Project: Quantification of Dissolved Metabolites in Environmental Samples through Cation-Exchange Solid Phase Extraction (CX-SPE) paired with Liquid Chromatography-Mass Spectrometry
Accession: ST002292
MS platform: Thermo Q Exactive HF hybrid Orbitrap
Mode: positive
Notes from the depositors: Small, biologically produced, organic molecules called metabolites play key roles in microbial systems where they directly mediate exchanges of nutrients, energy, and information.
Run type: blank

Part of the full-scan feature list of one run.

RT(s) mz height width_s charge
532 141.102 1.4e5 4 -
532 139.087 1.4e5 5 -
532 232.120 1.3e5 5 -
532 195.124 1.3e5 4 -
532 184.108 1.3e5 3 -
532 168.069 1.3e5 8 -
532 143.118 1.2e5 5 -
532 138.066 1.2e5 5 -
532 123.092 1.2e5 6 -
533 113.035 1.2e5 10 -
534 95.025 1.8e5 16 -
538 339.621 1.9e5 61 -
538 129.066 1.4e5 18 -
538 212.033 1.3e5 143 -
539 445.165 2.1e6 48 1
539 270.148 1.7e6 246 1
539 461.139 1.2e5 45 1
540 236.073 3.1e5 142 -
543 234.077 6.9e6 139 -
543 128.954 2.8e5 26 -
543 405.200 1.4e5 147 -
546 81.045 1.6e5 392 -
550 224.128 3.2e5 13 1
554 112.040 2.3e5 10 -
554 80.949 1.8e5 6 -
556 60.058 4.6e5 16 -
558 116.071 3.7e5 11 1
558 87.092 1.7e5 4 -
562 212.095 4.2e7 621 1
562 292.036 3.9e5 19 1
562 349.995 1.4e5 17 -
563 117.114 1.1e6 15 1
563 194.118 1.1e6 15 1
563 153.090 7.7e5 15 1
563 60.058 4.6e5 16 -
563 80.949 3.1e5 12 -
567 125.082 2.2e5 33 -
567 503.124 1.9e5 41 -
568 104.071 9.9e5 249 -
572 111.056 1.2e5 4 -
574 75.056 1.9e5 7 -
576 445.165 1.8e6 38 1
576 235.081 4.9e5 79 -
576 411.990 1.7e5 202 -
576 461.139 1.2e5 30 1
577 429.016 1.5e5 243 1
578 250.051 8.7e5 77 1
578 447.160 1.5e5 38 1
579 106.087 2.8e5 20 -
579 88.076 2.1e5 277 -
580 87.092 9.6e6 3 -
580 73.077 5.4e6 3 -
580 111.092 4.4e6 3 -
580 112.087 3.3e6 5 1
580 97.077 3.2e6 3 -
580 101.071 2.9e6 3 -
580 98.072 2.1e6 4 -
580 83.061 1.9e6 715 -
580 181.012 1.8e6 3 -
580 85.077 1.8e6 3 -
580 113.108 1.8e6 3 -
580 126.103 1.0e6 3 -
580 99.092 8.2e5 4 -
580 110.072 7.1e5 5 -
580 129.103 6.8e5 3 -
580 115.087 5.9e5 3 -
580 60.058 5.7e5 14 -
580 109.076 5.5e5 5 1
580 140.082 5.4e5 4 -
580 154.098 5.4e5 3 -
580 103.087 5.1e5 3 -
580 102.067 4.6e5 4 -
580 127.087 4.6e5 3 -
580 151.098 4.1e5 3 -
580 136.087 4.0e5 3 -
580 122.072 3.8e5 4 -
580 138.103 3.8e5 3 -
580 125.082 3.7e5 29 -
580 150.103 3.5e5 3 -
580 113.071 3.5e5 5 -
580 163.098 3.4e5 3 -
580 100.087 3.2e5 3 -
580 165.114 3.1e5 5 -
580 89.072 2.8e5 4 -
580 140.118 2.8e5 4 -
580 96.045 2.8e5 5 -
580 149.082 2.7e5 3 -
580 117.103 2.7e5 3 -
580 142.098 2.7e5 4 -
580 75.056 2.6e5 16 -
580 139.098 2.6e5 3 -
580 126.066 2.5e5 4 -
580 152.118 2.5e5 4 -
580 145.097 2.4e5 3 -
580 125.108 2.3e5 5 -
580 131.082 2.2e5 4 -
580 167.093 2.2e5 3 -
580 62.983 2.0e5 26 -
580 190.109 1.9e5 5 -
580 84.056 1.9e5 5 -
580 175.098 1.9e5 3 -
580 148.087 1.9e5 4 -
580 178.109 1.9e5 4 -
580 166.098 1.8e5 5 -
580 207.124 1.8e5 7 -
580 141.102 1.7e5 5 -
580 70.066 1.6e5 6 -
580 100.051 1.6e5 5 -
580 164.093 1.5e5 4 -
580 139.087 1.5e5 4 -
580 143.118 1.5e5 4 -
580 114.067 1.5e5 4 -
580 170.093 1.5e5 4 -
580 123.092 1.3e5 5 -
580 182.129 1.3e5 4 -
580 184.108 1.2e5 4 -
580 138.066 1.2e5 5 -
580 226.123 1.2e5 4 -
580 141.114 1.2e5 4 -
581 117.066 2.0e5 4 -
581 128.082 2.0e5 5 -
581 71.061 1.4e5 7 -
581 143.082 1.3e5 10 -
581 152.082 1.3e5 5 -
593 60.058 5.0e5 13 -
594 62.983 1.9e5 5 -
595 89.035 1.5e5 11 -
599 212.033 1.6e5 111 -
604 60.058 4.8e5 4 -
606 87.092 1.5e6 9 1
606 73.077 1.1e6 9 1
606 111.092 5.8e5 6 1
606 101.071 5.7e5 11 -
606 97.077 4.5e5 10 1
606 98.072 4.0e5 10 1
606 85.077 3.0e5 10 -
606 113.108 1.8e5 9 -
606 99.092 1.3e5 9 -
606 114.103 1.3e5 6 -
606 130.098 1.3e5 5 -
606 140.082 1.2e5 10 -
609 60.058 4.8e5 25 -
611 74.061 1.4e5 245 -
612 86.061 1.3e5 129 -
613 144.982 5.0e5 401 -
618 87.092 1.6e6 4 -
618 73.077 9.8e5 4 -
618 111.092 6.1e5 4 -
618 85.077 3.4e5 4 -
618 113.108 2.0e5 4 -
618 125.082 1.8e5 11 -
618 114.103 1.3e5 4 -
620 130.047 8.5e5 12 -
620 102.092 2.1e5 51 -
621 100.076 1.9e5 7 -
628 146.981 2.3e5 402 -
629 87.092 5.1e5 11 -
632 62.983 2.1e5 39 -
633 60.058 5.0e5 19 -
635 156.077 1.5e5 54 -
649 87.092 6.7e5 4 -
651 60.058 4.6e5 7 -
652 90.056 1.6e5 14 -
660 60.058 4.8e5 10 -
662 87.092 1.0e6 6 1
662 73.077 7.1e5 8 1
662 111.092 3.7e5 8 1
662 130.123 2.4e5 156 1
662 85.077 2.1e5 8 -
662 109.076 1.6e5 159 -
662 113.108 1.3e5 8 -
663 125.082 1.7e5 177 -
685 353.056 1.9e6 19 1
685 375.038 3.1e5 21 1
686 60.058 4.8e5 22 -
686 278.903 1.2e5 99 -
688 62.061 3.9e5 304 -
689 64.017 1.5e5 208 -
690 431.033 1.3e5 15 1
695 405.200 1.7e5 166 -
700 60.058 4.7e5 12 -
703 90.056 1.2e5 12 -
705 87.092 5.7e5 5 1
705 73.077 5.0e5 20 -
705 111.092 1.8e5 8 -
709 365.106 1.4e5 23 1
711 130.159 1.6e5 179 -
714 87.092 4.3e5 5 -
725 60.058 4.9e5 21 -
737 60.058 4.9e5 9 -
745 87.092 3.3e5 6 -
745 62.061 3.2e5 45 -
756 60.058 5.1e5 5 -
758 399.128 2.0e5 11 -
759 371.187 1.4e5 10 -
761 60.058 5.2e5 10 -
761 87.056 1.7e5 39 -
762 377.146 1.4e6 12 1
762 372.191 9.5e5 12 -
762 376.143 1.9e5 11 -
